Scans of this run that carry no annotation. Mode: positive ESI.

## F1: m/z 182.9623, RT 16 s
162.994 [1000]
134.999 [908]
136.076 [582]
114.893 [567]
153.010 [539]
158.972 [502]
70.066 [352]
143.019 [311]
130.153 [251]
57.890 [227]

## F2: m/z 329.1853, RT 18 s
329.186 [1000]
180.080 [945]
172.095 [823]
179.084 [150]

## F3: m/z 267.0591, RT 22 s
136.062 [1000]
150.055 [815]
267.057 [155]
192.068 [81]
168.065 [60]
84.064 [42]

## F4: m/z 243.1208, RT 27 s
243.120 [1000]
70.066 [45]
174.968 [42]
63.992 [39]

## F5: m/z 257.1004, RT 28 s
257.101 [1000]
140.068 [572]
72.893 [147]
253.955 [141]
96.047 [131]
70.066 [121]
66.036 [119]

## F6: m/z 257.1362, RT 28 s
257.135 [1000]
140.068 [319]
223.076 [66]
140.849 [65]
138.184 [64]

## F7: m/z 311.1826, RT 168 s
311.183 [1000]
265.087 [153]
237.090 [38]
75.047 [20]

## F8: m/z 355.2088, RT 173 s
355.209 [1000]
341.773 [62]
186.201 [59]
90.974 [50]
69.103 [47]
50.076 [45]

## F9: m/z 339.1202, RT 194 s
339.119 [1000]
86.096 [12]
135.819 [11]

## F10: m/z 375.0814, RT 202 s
375.081 [1000]
331.091 [207]
357.072 [83]
339.063 [72]
352.722 [45]
273.866 [44]
295.175 [43]
77.101 [42]

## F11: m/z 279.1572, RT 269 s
279.157 [1000]
81.070 [346]
149.024 [339]
109.101 [236]
67.055 [230]
221.116 [198]

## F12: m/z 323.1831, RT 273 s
323.182 [1000]
81.070 [52]
151.022 [52]
71.890 [47]

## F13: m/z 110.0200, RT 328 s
87.004 [1000]
96.009 [123]
77.999 [85]
67.055 [62]

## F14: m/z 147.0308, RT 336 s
124.015 [1000]
142.026 [114]
123.964 [100]
122.019 [65]
97.008 [40]

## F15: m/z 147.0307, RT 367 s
124.015 [1000]
142.026 [117]
123.964 [101]
122.019 [65]

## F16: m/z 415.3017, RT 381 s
415.303 [1000]
115.037 [379]
119.086 [96]
323.254 [37]
204.024 [21]
336.926 [20]
110.924 [17]
160.133 [17]

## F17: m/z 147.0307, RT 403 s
124.015 [1000]
123.964 [204]
142.025 [108]
122.019 [50]
119.086 [42]
97.008 [41]

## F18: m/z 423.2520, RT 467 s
217.047 [1000]
423.248 [158]
90.977 [112]
287.195 [92]
295.160 [68]
275.169 [64]
123.043 [63]
70.922 [53]
278.063 [52]
52.946 [43]

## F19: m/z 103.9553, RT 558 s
62.929 [1000]
58.065 [113]
55.066 [55]
57.060 [53]

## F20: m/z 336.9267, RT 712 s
64.978 [1000]
200.952 [208]
213.114 [182]
149.071 [71]
124.086 [46]
308.901 [45]

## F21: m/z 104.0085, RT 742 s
97.008 [1000]
78.997 [190]
60.987 [92]
99.003 [58]

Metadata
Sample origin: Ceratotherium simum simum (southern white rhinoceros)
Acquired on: Q Exactive
Study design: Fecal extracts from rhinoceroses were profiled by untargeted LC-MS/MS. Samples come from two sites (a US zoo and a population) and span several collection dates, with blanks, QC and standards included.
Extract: methanol-water (1:1)
Sex: male
Material: feces
Method: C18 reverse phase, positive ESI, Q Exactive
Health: healthy
Project: SD Zoo - Rhino fecal samples 2019
